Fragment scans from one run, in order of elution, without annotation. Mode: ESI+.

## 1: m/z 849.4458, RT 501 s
- 104.9561: 43
- 186.9700: 33
- 685.4359: 1000
- 686.4404: 432
- 687.4434: 117

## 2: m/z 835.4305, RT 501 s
- 685.4370: 1000
- 686.4402: 458
- 687.4432: 100

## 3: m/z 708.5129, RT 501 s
- 439.1972: 143
- 495.2627: 1000
- 496.2645: 173
- 551.3246: 896
- 552.3303: 395
- 553.3359: 79
- 607.3878: 800
- 608.3961: 336
- 663.4546: 474
- 664.4586: 237

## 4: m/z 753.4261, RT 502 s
- 88.0729: 47
- 685.4373: 1000
- 686.4410: 462
- 687.4442: 122

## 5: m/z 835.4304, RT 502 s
- 685.4371: 1000
- 686.4406: 404
- 687.4458: 104

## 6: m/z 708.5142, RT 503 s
- 439.1989: 155
- 495.2611: 1000
- 496.2650: 347
- 551.3256: 917
- 552.3284: 280
- 553.3351: 88
- 607.3913: 757
- 608.3920: 432
- 663.4556: 441
- 664.4609: 247

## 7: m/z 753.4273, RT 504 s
- 88.0727: 66
- 685.4376: 1000
- 686.4393: 498
- 687.4475: 119

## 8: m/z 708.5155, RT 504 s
- 439.1938: 158
- 495.2619: 1000
- 496.2628: 222
- 551.3273: 770
- 552.3308: 319
- 607.3915: 702
- 608.3917: 334
- 609.3977: 98
- 663.4546: 460
- 664.4614: 244

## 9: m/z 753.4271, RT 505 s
- 88.0731: 66
- 685.4384: 1000
- 686.4424: 477
- 687.4429: 131

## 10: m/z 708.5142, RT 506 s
- 439.1995: 190
- 495.2627: 1000
- 496.2658: 208
- 551.3262: 795
- 552.3288: 337
- 553.3361: 95
- 607.3907: 744
- 608.3916: 301
- 663.4543: 440
- 664.4553: 215

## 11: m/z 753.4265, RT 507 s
- 88.0734: 62
- 685.4377: 1000
- 686.4420: 469
- 687.4457: 121

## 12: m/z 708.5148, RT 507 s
- 439.2004: 228
- 495.2632: 1000
- 496.2651: 317
- 551.3289: 865
- 552.3316: 389
- 607.3906: 644
- 608.3950: 306
- 609.3962: 93
- 663.4539: 395
- 664.4600: 227

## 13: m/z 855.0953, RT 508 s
- 685.4406: 358
- 686.4411: 217
- 687.4470: 490
- 840.0850: 122
- 840.3339: 117
- 840.5856: 241
- 840.8322: 148
- 851.5954: 208
- 851.8400: 258
- 855.0962: 1000

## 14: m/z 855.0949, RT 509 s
- 685.4329: 217
- 686.4441: 218
- 687.4464: 353
- 840.0901: 155
- 840.3329: 169
- 840.5867: 198
- 851.3394: 249
- 851.5909: 214
- 851.8442: 191
- 855.0938: 1000

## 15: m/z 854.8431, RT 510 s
- 685.4343: 135
- 686.4415: 156
- 687.4403: 225
- 840.3287: 259
- 840.5804: 208
- 840.8257: 163
- 851.3350: 225
- 851.5887: 277
- 851.8398: 207
- 854.8422: 1000

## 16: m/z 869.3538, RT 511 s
- 825.8228: 342
- 826.0723: 235
- 826.3254: 179
- 826.5743: 155
- 854.8428: 225
- 855.0975: 240
- 855.3452: 256
- 866.0976: 161
- 866.3517: 153
- 869.3531: 1000

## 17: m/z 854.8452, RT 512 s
- 686.4468: 146
- 687.4420: 241
- 840.3356: 290
- 840.5834: 300
- 841.0853: 128
- 851.3388: 407
- 851.5896: 394
- 851.8442: 245
- 852.0895: 155
- 854.8450: 1000

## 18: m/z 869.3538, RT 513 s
- 825.5729: 174
- 825.8228: 382
- 826.0752: 268
- 826.3264: 240
- 854.5886: 165
- 854.8438: 406
- 855.0933: 405
- 855.3462: 226
- 866.1014: 296
- 869.3558: 1000

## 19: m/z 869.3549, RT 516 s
- 825.5698: 202
- 825.8259: 285
- 826.0795: 343
- 854.5955: 158
- 854.8459: 231
- 855.0978: 293
- 855.3448: 217
- 865.8570: 139
- 866.1032: 162
- 869.3550: 1000

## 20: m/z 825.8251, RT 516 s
- 157.0772: 90
- 467.3050: 107
- 493.3229: 181
- 496.3271: 139
- 612.4170: 109
- 685.4412: 211
- 686.4448: 242
- 779.1366: 85
- 822.5629: 120
- 825.8244: 1000

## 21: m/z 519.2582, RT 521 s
- 104.9546: 59
- 123.0832: 211
- 124.0892: 34
- 186.9717: 35
- 444.3799: 119
- 446.3934: 51
- 447.3929: 68
- 517.3711: 43
- 517.4698: 69
- 519.2585: 1000

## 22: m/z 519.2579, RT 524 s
- 104.9566: 57
- 123.0843: 129
- 378.3275: 20
- 437.1919: 29
- 444.3790: 137
- 445.3798: 39
- 446.3899: 81
- 517.3580: 32
- 517.4709: 98
- 519.2587: 1000

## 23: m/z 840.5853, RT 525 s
- 409.2535: 70
- 473.9735: 66
- 474.3091: 67
- 493.3271: 73
- 670.4448: 74
- 758.0160: 64
- 826.0736: 108
- 826.3177: 77
- 826.5701: 65
- 840.5828: 1000

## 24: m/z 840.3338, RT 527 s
- 454.9570: 45
- 551.3647: 60
- 641.4379: 54
- 686.4406: 89
- 687.4407: 60
- 825.5747: 69
- 825.8253: 79
- 826.0753: 97
- 826.3207: 67
- 840.3334: 1000

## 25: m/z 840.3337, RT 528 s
- 435.2789: 65
- 512.6718: 53
- 532.3516: 53
- 612.4144: 60
- 670.4658: 80
- 686.4401: 59
- 825.8149: 84
- 826.0627: 95
- 826.3195: 104
- 840.3328: 1000

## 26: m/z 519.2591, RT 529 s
- 104.9549: 79
- 123.0841: 213
- 124.0884: 43
- 186.9723: 57
- 378.3240: 45
- 444.3746: 151
- 446.3910: 78
- 447.3925: 65
- 517.4671: 92
- 519.2587: 1000

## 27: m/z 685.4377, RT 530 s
- 685.4370: 1000

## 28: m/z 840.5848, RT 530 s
- 415.9326: 86
- 551.3605: 75
- 641.4427: 64
- 687.4458: 66
- 699.4730: 60
- 757.5137: 56
- 825.8215: 61
- 826.0667: 102
- 826.3185: 84
- 840.5843: 1000

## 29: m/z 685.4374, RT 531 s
- 519.2554: 6
- 685.4370: 1000

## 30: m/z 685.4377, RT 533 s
- 519.2537: 6
- 685.4374: 1000

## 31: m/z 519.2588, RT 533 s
- 81.0292: 38
- 104.9561: 37
- 123.0840: 97
- 124.0866: 47
- 378.3352: 35
- 444.3780: 115
- 446.3929: 111
- 517.3698: 43
- 517.4697: 83
- 519.2562: 1000

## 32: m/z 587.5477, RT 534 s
- 104.9574: 25
- 172.9527: 25
- 186.9718: 45
- 318.9071: 29
- 323.1479: 29
- 519.2556: 196
- 520.2604: 62
- 585.4602: 23
- 585.5306: 141
- 587.5477: 1000

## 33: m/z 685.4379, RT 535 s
- 685.4376: 1000

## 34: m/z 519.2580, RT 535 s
- 104.9559: 76
- 123.0839: 132
- 160.9897: 27
- 176.0410: 35
- 378.3312: 26
- 444.3763: 117
- 446.3934: 82
- 517.3615: 54
- 517.4694: 70
- 519.2581: 1000

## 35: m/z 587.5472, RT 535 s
- 104.9564: 41
- 176.0438: 32
- 186.9694: 31
- 209.9236: 29
- 331.9117: 30
- 519.2597: 181
- 520.2676: 46
- 525.8865: 40
- 585.5319: 190
- 587.5464: 1000

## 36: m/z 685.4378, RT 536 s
- 685.4374: 1000

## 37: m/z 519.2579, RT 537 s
- 104.9548: 43
- 123.0839: 153
- 176.0404: 42
- 378.3251: 52
- 444.3736: 128
- 445.3775: 33
- 446.3947: 98
- 517.3617: 30
- 517.4675: 111
- 519.2579: 1000

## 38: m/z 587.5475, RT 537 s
- 104.9559: 46
- 172.9538: 28
- 176.0443: 44
- 186.9740: 57
- 323.1524: 29
- 519.2617: 239
- 520.2624: 119
- 585.4572: 33
- 585.5334: 120
- 587.5466: 1000

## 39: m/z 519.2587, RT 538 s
- 104.9566: 38
- 123.0850: 147
- 184.9546: 27
- 186.9727: 32
- 444.3746: 111
- 445.3867: 27
- 446.3920: 66
- 447.3969: 32
- 517.4692: 62
- 519.2595: 1000

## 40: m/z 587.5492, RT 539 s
- 104.9562: 48
- 175.0098: 32
- 186.9704: 46
- 514.4574: 26
- 519.2575: 211
- 520.2569: 70
- 584.5164: 33
- 585.4443: 28
- 585.5350: 117
- 587.5471: 1000

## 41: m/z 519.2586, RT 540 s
- 104.9571: 37
- 123.0835: 132
- 176.0390: 26
- 186.9707: 27
- 437.1862: 27
- 444.3778: 97
- 445.3822: 27
- 446.3911: 42
- 517.4683: 88
- 519.2574: 1000

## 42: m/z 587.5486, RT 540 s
- 104.9565: 94
- 123.0835: 39
- 176.0407: 42
- 186.9675: 70
- 519.2570: 269
- 520.2678: 94
- 521.2613: 45
- 584.5184: 38
- 585.5312: 136
- 587.5479: 1000

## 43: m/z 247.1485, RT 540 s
- 107.0237: 168
- 124.0539: 1000
- 148.0566: 164
- 166.9800: 47

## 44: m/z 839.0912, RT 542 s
- 173.0517: 180
- 186.9691: 163
- 467.3063: 146
- 474.3107: 152
- 496.3250: 161
- 685.4416: 1000
- 686.4385: 571
- 687.4437: 155
- 825.8256: 263
- 826.3242: 170

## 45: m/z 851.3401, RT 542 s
- 186.9697: 141
- 268.9790: 104
- 473.9729: 117
- 512.6731: 134
- 685.4382: 1000
- 686.4355: 426
- 687.4485: 157
- 840.3307: 145
- 840.5781: 177
- 851.3368: 307

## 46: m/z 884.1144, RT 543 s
- 840.0828: 609
- 840.3332: 967
- 840.5828: 1000
- 840.8326: 572
- 869.3615: 314
- 869.6068: 403
- 869.8520: 311
- 880.3627: 311
- 880.8552: 386
- 884.1118: 768

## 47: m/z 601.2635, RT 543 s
- 104.9581: 113
- 172.9529: 78
- 176.0381: 42
- 186.9694: 95
- 196.9688: 63
- 254.9682: 41
- 268.9846: 62
- 519.2570: 1000
- 520.2608: 444
- 521.2650: 103

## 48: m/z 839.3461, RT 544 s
- 473.9675: 220
- 493.6552: 345
- 512.6754: 209
- 532.0176: 226
- 685.4363: 1000
- 686.4379: 876
- 687.4430: 360
- 825.8181: 388
- 826.0674: 236
- 826.5653: 237

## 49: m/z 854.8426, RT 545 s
- 840.0758: 116
- 840.3290: 328
- 840.5806: 225
- 840.8353: 153
- 851.0914: 90
- 851.3381: 336
- 851.5842: 242
- 851.8369: 125
- 852.0889: 81
- 854.8398: 1000

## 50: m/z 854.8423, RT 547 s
- 840.0767: 156
- 840.3316: 313
- 840.5840: 310
- 840.8352: 267
- 851.0867: 120
- 851.3393: 204
- 851.5862: 244
- 851.8381: 271
- 852.3481: 91
- 854.8442: 1000

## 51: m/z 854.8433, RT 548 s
- 825.8192: 76
- 840.0784: 191
- 840.3298: 345
- 840.5810: 257
- 840.8291: 173
- 851.0886: 122
- 851.3387: 216
- 851.5882: 207
- 852.0930: 132
- 854.8422: 1000

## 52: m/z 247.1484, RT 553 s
- 80.9072: 38
- 83.0193: 42
- 107.0262: 111
- 124.0539: 1000
- 125.0574: 44
- 148.0575: 308
- 165.0869: 73
- 184.8628: 80

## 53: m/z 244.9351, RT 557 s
- 80.9071: 134
- 82.9048: 53
- 83.0202: 60
- 104.9564: 77
- 107.0245: 136
- 124.0543: 1000
- 125.0558: 73
- 148.0575: 179
- 165.0869: 65

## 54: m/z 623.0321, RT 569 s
- 228.9630: 192
- 331.9421: 132
- 393.9610: 245
- 413.9693: 173
- 455.9830: 208
- 475.9876: 251
- 477.9834: 370
- 540.0034: 1000
- 558.0157: 366
- 623.0315: 818

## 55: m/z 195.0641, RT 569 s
- 72.8948: 240
- 110.0363: 185
- 132.9270: 1000
- 138.0359: 687
- 142.9240: 304
- 149.9426: 140
- 150.9406: 859
- 155.9464: 136
- 173.9585: 133
- 195.0652: 209

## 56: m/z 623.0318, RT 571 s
- 331.9406: 137
- 393.9626: 216
- 413.9692: 148
- 415.9644: 139
- 455.9843: 194
- 475.9890: 246
- 477.9845: 380
- 540.0034: 1000
- 558.0148: 327
- 623.0303: 846

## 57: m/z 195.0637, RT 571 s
- 70.9151: 146
- 72.8950: 266
- 90.9093: 101
- 114.9132: 113
- 132.9266: 1000
- 138.0351: 247
- 142.9236: 236
- 150.9397: 832
- 155.9454: 132
- 168.9523: 112

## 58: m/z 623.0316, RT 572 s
- 331.9407: 153
- 393.9620: 238
- 413.9688: 165
- 415.9661: 153
- 455.9828: 212
- 475.9878: 225
- 477.9842: 424
- 540.0036: 1000
- 558.0140: 355
- 623.0311: 870

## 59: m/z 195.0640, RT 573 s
- 70.9155: 172
- 72.8948: 328
- 90.9091: 111
- 111.9500: 131
- 114.9131: 153
- 132.9265: 1000
- 138.0349: 220
- 142.9236: 285
- 150.9399: 927
- 168.9525: 128

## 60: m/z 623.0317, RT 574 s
- 331.9416: 112
- 393.9623: 217
- 413.9700: 152
- 415.9648: 132
- 455.9834: 184
- 475.9891: 225
- 477.9847: 346
- 540.0031: 1000
- 558.0146: 306
- 623.0317: 798

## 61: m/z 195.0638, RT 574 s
- 70.9152: 161
- 72.8948: 327
- 111.9498: 120
- 114.9134: 149
- 132.9267: 1000
- 138.0356: 234
- 142.9235: 269
- 150.9396: 911
- 155.9458: 148
- 168.9525: 105

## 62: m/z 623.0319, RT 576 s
- 331.9429: 121
- 393.9619: 251
- 413.9681: 142
- 415.9659: 143
- 455.9821: 210
- 475.9886: 240
- 477.9846: 389
- 540.0037: 1000
- 558.0146: 344
- 623.0312: 787

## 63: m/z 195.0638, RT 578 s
- 70.9151: 199
- 72.8950: 360
- 90.9089: 129
- 114.9135: 130
- 132.9267: 1000
- 138.0354: 337
- 142.9232: 244
- 150.9399: 888
- 155.9454: 102
- 168.9526: 144

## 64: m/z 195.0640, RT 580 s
- 70.9149: 192
- 72.8947: 324
- 114.9131: 153
- 132.9266: 1000
- 138.0352: 469
- 142.9234: 270
- 150.9397: 951
- 155.9451: 125
- 168.9524: 110
- 195.0642: 136

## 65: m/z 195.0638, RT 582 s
- 70.9152: 210
- 72.8947: 368
- 110.0357: 161
- 114.9133: 137
- 132.9266: 1000
- 138.0354: 555
- 142.9241: 224
- 150.9399: 932
- 155.9463: 140
- 195.0632: 151

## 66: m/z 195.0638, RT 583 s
- 70.9153: 175
- 72.8950: 371
- 90.9096: 136
- 110.0360: 186
- 132.9267: 1000
- 138.0353: 777
- 142.9237: 245
- 150.9400: 980
- 168.9525: 134
- 195.0634: 215

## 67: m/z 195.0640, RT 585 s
- 70.9152: 222
- 72.8950: 368
- 110.0360: 292
- 114.9135: 146
- 123.0097: 146
- 132.9267: 1000
- 138.0353: 913
- 142.9233: 271
- 150.9396: 949
- 195.0634: 242

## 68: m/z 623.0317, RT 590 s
- 331.9416: 141
- 393.9621: 282
- 413.9690: 168
- 415.9652: 151
- 455.9817: 220
- 475.9891: 255
- 477.9845: 406
- 540.0033: 1000
- 558.0140: 342
- 623.0312: 755

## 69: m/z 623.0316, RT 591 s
- 331.9411: 138
- 393.9615: 242
- 413.9693: 166
- 415.9649: 134
- 455.9819: 216
- 475.9899: 227
- 477.9846: 417
- 540.0032: 1000
- 558.0148: 347
- 623.0305: 797

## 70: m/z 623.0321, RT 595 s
- 331.9421: 155
- 393.9621: 250
- 413.9691: 169
- 415.9641: 153
- 455.9818: 227
- 475.9881: 250
- 477.9845: 417
- 540.0043: 1000
- 558.0152: 354
- 623.0316: 746

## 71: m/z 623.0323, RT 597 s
- 331.9411: 128
- 393.9622: 230
- 413.9693: 157
- 415.9649: 140
- 455.9818: 200
- 475.9882: 235
- 477.9846: 372
- 540.0030: 1000
- 558.0136: 313
- 623.0316: 832

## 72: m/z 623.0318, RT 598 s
- 331.9413: 139
- 393.9619: 261
- 413.9691: 156
- 415.9649: 137
- 455.9819: 213
- 475.9889: 248
- 477.9848: 375
- 540.0031: 1000
- 558.0150: 308
- 623.0312: 825

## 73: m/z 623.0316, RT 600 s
- 331.9415: 139
- 393.9618: 252
- 413.9686: 159
- 415.9646: 140
- 455.9814: 198
- 475.9885: 225
- 477.9838: 395
- 540.0030: 1000
- 558.0137: 313
- 623.0312: 824

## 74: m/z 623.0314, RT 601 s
- 331.9408: 148
- 393.9612: 269
- 413.9687: 167
- 415.9640: 151
- 455.9815: 226
- 475.9893: 248
- 477.9844: 430
- 540.0026: 1000
- 558.0135: 315
- 623.0306: 780

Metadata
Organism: Paenibacillus
Mass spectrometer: impact HD
Run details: medium: Nutrient Broth; material: bacterial culture extract; time: 96 h
Study: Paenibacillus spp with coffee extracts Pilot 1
